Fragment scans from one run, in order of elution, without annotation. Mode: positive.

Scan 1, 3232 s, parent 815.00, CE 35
mz: [440.01, 438.00, 343.92, 441.98, 439.01, 534.02, 346.00, 440.97, 532.02, 242.07]
intensity: [100, 90, 21, 19, 18, 15, 14, 12, 12, 10]

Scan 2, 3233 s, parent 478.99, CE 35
mz: [437.94, 439.05, 455.56]
intensity: [100, 16, 8]

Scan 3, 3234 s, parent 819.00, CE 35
mz: [440.01, 441.97, 441.18, 443.95, 438.01, 347.97, 346.07, 533.98, 536.06, 442.99]
intensity: [100, 79, 32, 19, 18, 16, 15, 12, 12, 11]

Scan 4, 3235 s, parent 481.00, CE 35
mz: [439.96, 437.94, 441.10, 438.97, 457.53]
intensity: [100, 15, 15, 13, 9]

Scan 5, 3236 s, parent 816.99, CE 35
mz: [440.03, 438.00, 441.92, 534.02, 441.03, 346.01, 439.21, 343.99, 348.09, 242.06]
intensity: [100, 45, 42, 17, 16, 14, 12, 10, 8, 7]

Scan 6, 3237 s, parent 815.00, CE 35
mz: [440.00, 437.96, 343.97, 442.02, 438.97, 346.02, 533.95, 441.00, 531.99, 242.13]
intensity: [100, 99, 20, 19, 16, 16, 15, 13, 13, 11]

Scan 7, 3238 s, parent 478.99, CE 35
mz: [437.99, 438.99, 455.48, 456.40]
intensity: [100, 18, 8, 3]

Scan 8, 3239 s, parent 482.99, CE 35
mz: [440.03, 441.95, 440.98, 442.92, 457.59, 459.55, 458.70]
intensity: [100, 66, 20, 11, 8, 5, 2]

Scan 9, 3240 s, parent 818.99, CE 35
mz: [439.99, 442.00, 441.19, 437.96, 346.03, 533.94, 444.03, 535.96, 347.96, 443.05]
intensity: [100, 81, 22, 19, 16, 15, 13, 12, 12, 11]

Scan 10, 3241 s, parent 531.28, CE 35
mz: [297.10, 233.21, 298.08, 314.68, 295.18, 234.16]
intensity: [100, 22, 13, 6, 5, 3]

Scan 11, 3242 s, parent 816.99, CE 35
mz: [439.94, 437.93, 441.94, 440.98, 346.00, 533.96, 439.15, 344.04, 242.10, 532.00]
intensity: [100, 49, 35, 19, 15, 15, 12, 11, 8, 7]

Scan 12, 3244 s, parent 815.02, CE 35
mz: [440.01, 437.99, 343.94, 345.98, 531.93, 438.95, 533.93, 441.95, 242.11, 441.10]
intensity: [100, 97, 20, 17, 14, 13, 13, 12, 11, 10]

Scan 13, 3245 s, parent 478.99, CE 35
mz: [437.94, 438.95, 455.51]
intensity: [100, 18, 9]

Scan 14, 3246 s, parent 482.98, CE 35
mz: [442.00, 440.03, 441.09, 442.96, 459.48, 457.54, 458.51, 456.87]
intensity: [100, 97, 42, 16, 9, 7, 4, 2]

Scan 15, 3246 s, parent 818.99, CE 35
mz: [439.98, 441.96, 441.23, 437.99, 346.04, 444.06, 442.97, 534.00, 347.98, 535.97]
intensity: [100, 79, 27, 21, 16, 13, 13, 13, 12, 11]

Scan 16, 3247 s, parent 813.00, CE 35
mz: [438.08, 440.09, 737.38, 802.97, 680.92, 736.67, 344.01, 680.12, 738.11, 242.10]
intensity: [100, 57, 43, 20, 20, 19, 17, 12, 10, 10]

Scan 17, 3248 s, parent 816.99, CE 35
mz: [439.93, 441.92, 437.96, 440.93, 346.04, 534.04, 439.11, 344.11, 618.99, 242.13]
intensity: [100, 52, 42, 19, 17, 15, 14, 9, 8, 8]

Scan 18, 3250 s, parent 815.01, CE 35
mz: [439.98, 437.99, 441.95, 346.07, 531.89, 343.92, 534.01, 438.99, 441.01, 242.03]
intensity: [100, 83, 17, 16, 15, 15, 15, 14, 12, 9]

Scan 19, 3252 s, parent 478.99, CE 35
mz: [437.99, 439.01, 455.59]
intensity: [100, 16, 10]

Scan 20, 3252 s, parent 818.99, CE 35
mz: [440.02, 442.08, 346.00, 441.10, 534.06, 444.01, 438.00, 347.95, 442.96, 457.61]
intensity: [100, 98, 24, 23, 18, 18, 16, 12, 12, 9]

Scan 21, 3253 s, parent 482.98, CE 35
mz: [440.02, 441.96, 441.14, 457.57, 442.94, 459.34]
intensity: [100, 51, 23, 9, 8, 6]

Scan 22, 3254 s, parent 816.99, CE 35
mz: [440.00, 437.94, 442.05, 441.08, 345.96, 242.14, 439.32, 457.32, 619.09, 534.21]
intensity: [100, 46, 36, 22, 16, 15, 15, 11, 10, 10]

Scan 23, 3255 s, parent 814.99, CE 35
mz: [440.00, 437.95, 439.17, 442.08, 343.98, 345.95, 531.98, 441.10, 242.08, 534.00]
intensity: [100, 94, 25, 21, 19, 16, 15, 12, 12, 8]

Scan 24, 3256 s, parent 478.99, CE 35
mz: [437.97, 439.09, 455.56]
intensity: [100, 16, 8]

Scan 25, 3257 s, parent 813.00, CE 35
mz: [736.75, 737.47, 438.00, 802.65, 680.21, 681.02, 439.95, 789.09, 438.99, 788.37]
intensity: [100, 86, 84, 50, 41, 28, 22, 18, 15, 14]

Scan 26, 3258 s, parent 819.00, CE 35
mz: [439.98, 441.94, 441.04, 438.01, 346.03, 534.01, 442.91, 348.04, 444.04, 535.95]
intensity: [100, 84, 25, 20, 18, 15, 14, 13, 12, 12]

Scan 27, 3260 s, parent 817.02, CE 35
mz: [440.00, 438.01, 442.03, 441.14, 439.19, 345.88, 533.93, 344.01, 348.09, 457.58]
intensity: [100, 58, 35, 30, 22, 20, 14, 12, 11, 10]

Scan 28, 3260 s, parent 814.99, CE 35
mz: [439.97, 437.96, 441.97, 345.97, 533.96, 441.00, 343.93, 531.92, 455.57, 438.95]
intensity: [100, 87, 24, 19, 14, 14, 13, 11, 10, 10]

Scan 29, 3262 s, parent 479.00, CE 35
mz: [438.03, 438.96, 455.54, 454.92]
intensity: [100, 16, 7, 3]

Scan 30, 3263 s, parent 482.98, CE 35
mz: [441.93, 439.97, 440.95, 442.93, 459.64, 458.78, 457.65]
intensity: [100, 38, 30, 17, 7, 4, 3]

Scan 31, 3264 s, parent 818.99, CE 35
mz: [439.93, 441.97, 437.94, 440.97, 534.00, 444.09, 345.95, 348.07, 443.02, 535.93]
intensity: [100, 95, 20, 18, 17, 16, 15, 14, 12, 8]

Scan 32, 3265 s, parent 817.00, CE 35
mz: [440.04, 441.97, 437.96, 346.00, 441.00, 533.98, 439.19, 344.09, 536.03, 347.97]
intensity: [100, 45, 34, 19, 18, 13, 11, 9, 6, 6]

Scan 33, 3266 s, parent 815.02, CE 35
mz: [440.05, 437.99, 442.01, 344.02, 345.94, 534.00, 438.99, 531.88, 440.97, 242.20]
intensity: [100, 91, 19, 16, 15, 15, 12, 12, 10, 9]

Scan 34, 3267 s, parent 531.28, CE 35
mz: [297.07, 233.22, 298.09, 295.10, 314.67, 234.26]
intensity: [100, 21, 10, 5, 5, 4]

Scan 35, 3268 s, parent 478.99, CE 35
mz: [437.91, 438.92, 455.51]
intensity: [100, 16, 9]

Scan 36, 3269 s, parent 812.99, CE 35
mz: [437.97, 439.97, 737.35, 343.96, 532.01, 680.97, 736.60, 802.97, 455.60, 438.96]
intensity: [100, 47, 29, 17, 15, 13, 12, 10, 10, 9]

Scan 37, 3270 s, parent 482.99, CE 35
mz: [440.05, 441.99, 441.02, 443.10, 457.55, 459.61, 458.79]
intensity: [100, 68, 23, 10, 9, 5, 3]

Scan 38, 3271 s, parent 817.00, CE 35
mz: [439.97, 437.97, 441.97, 441.10, 345.88, 533.93, 343.94, 438.99, 242.11, 348.02]
intensity: [100, 39, 28, 17, 15, 12, 10, 8, 7, 6]

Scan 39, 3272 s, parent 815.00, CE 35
mz: [439.98, 437.96, 442.09, 345.97, 438.95, 344.00, 534.06, 531.87, 441.03, 242.12]
intensity: [100, 81, 24, 21, 15, 14, 13, 11, 9, 9]

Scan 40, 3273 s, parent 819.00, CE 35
mz: [439.89, 441.99, 440.97, 444.06, 533.96, 346.03, 438.02, 348.04, 535.94, 443.01]
intensity: [100, 82, 22, 17, 14, 13, 12, 12, 9, 8]

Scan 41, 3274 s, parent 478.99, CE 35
mz: [437.96, 439.06, 455.60, 454.89]
intensity: [100, 17, 8, 2]

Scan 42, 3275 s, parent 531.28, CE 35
mz: [297.02, 233.19, 298.16, 314.80, 295.13, 234.25]
intensity: [100, 23, 16, 6, 6, 3]

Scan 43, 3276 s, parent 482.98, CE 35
mz: [440.04, 441.98, 441.03, 457.59, 442.97, 459.51]
intensity: [100, 59, 20, 9, 9, 5]

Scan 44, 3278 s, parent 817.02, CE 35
mz: [439.87, 441.97, 437.90, 441.01, 345.88, 533.95, 344.02, 242.06, 457.32, 243.91]
intensity: [100, 45, 32, 17, 16, 13, 9, 6, 6, 6]

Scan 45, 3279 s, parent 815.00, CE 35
mz: [440.02, 437.97, 439.18, 441.89, 346.05, 533.94, 343.94, 531.88, 440.90, 617.14]
intensity: [100, 90, 24, 22, 19, 18, 15, 12, 10, 8]

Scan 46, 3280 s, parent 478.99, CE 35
mz: [438.01, 438.97, 455.62, 455.00]
intensity: [100, 18, 8, 2]

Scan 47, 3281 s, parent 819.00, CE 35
mz: [440.01, 441.94, 438.00, 440.95, 345.97, 443.91, 442.96, 347.98, 533.93, 535.91]
intensity: [100, 88, 22, 19, 18, 17, 13, 12, 12, 10]

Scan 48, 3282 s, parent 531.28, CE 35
mz: [297.10, 233.18, 298.14, 314.67, 295.17, 234.19, 219.28]
intensity: [100, 24, 14, 6, 5, 2, 2]

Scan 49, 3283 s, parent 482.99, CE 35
mz: [440.03, 441.98, 441.01, 442.97, 459.30, 457.56]
intensity: [100, 89, 29, 13, 11, 8]

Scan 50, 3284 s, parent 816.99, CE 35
mz: [440.02, 438.04, 441.95, 440.98, 346.04, 533.94, 439.22, 344.02, 242.13, 457.47]
intensity: [100, 47, 28, 16, 15, 13, 13, 10, 7, 6]

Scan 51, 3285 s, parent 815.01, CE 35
mz: [439.98, 437.93, 438.94, 346.04, 441.97, 344.00, 534.00, 531.97, 441.13, 619.21]
intensity: [100, 93, 19, 17, 17, 17, 16, 10, 9, 6]

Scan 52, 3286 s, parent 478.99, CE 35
mz: [437.91, 438.96, 455.55]
intensity: [100, 18, 10]

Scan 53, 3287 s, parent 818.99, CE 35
mz: [439.96, 441.99, 441.13, 437.96, 346.05, 444.01, 534.01, 442.98, 535.89, 348.03]
intensity: [100, 74, 24, 20, 16, 16, 15, 15, 13, 12]

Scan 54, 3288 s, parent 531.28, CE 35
mz: [297.08, 233.14, 298.08, 314.74, 295.21, 234.18]
intensity: [100, 21, 13, 6, 6, 4]

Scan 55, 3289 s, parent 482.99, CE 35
mz: [441.92, 440.96, 439.94, 443.01, 459.39, 458.06]
intensity: [100, 33, 25, 17, 13, 2]

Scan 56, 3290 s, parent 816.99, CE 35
mz: [439.97, 437.91, 441.99, 346.02, 441.04, 533.95, 438.96, 343.97, 535.92, 242.15]
intensity: [100, 39, 38, 18, 15, 13, 11, 9, 6, 6]

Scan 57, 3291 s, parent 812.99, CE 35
mz: [437.93, 440.04, 737.07, 344.03, 438.94, 531.98, 680.60, 242.09, 533.94, 346.11]
intensity: [100, 59, 39, 19, 18, 16, 16, 12, 11, 11]

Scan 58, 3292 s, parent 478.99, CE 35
mz: [437.92, 438.95, 455.66, 454.96]
intensity: [100, 15, 7, 3]

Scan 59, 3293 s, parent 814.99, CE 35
mz: [439.98, 437.90, 346.00, 531.98, 344.01, 442.09, 533.92, 438.92, 242.19, 441.02]
intensity: [100, 91, 23, 22, 20, 20, 13, 13, 11, 9]

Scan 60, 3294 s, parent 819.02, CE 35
mz: [439.96, 441.97, 441.17, 437.97, 345.92, 534.00, 442.97, 535.95, 348.06, 443.96]
intensity: [100, 73, 27, 21, 19, 14, 12, 12, 12, 11]

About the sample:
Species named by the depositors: Lotus japonicus
Acquired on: LTQ-FT (Thermo Fisher Scientific)
This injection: tissue: stem; ecotype: B-129; organism: Lotus japonicus
Project: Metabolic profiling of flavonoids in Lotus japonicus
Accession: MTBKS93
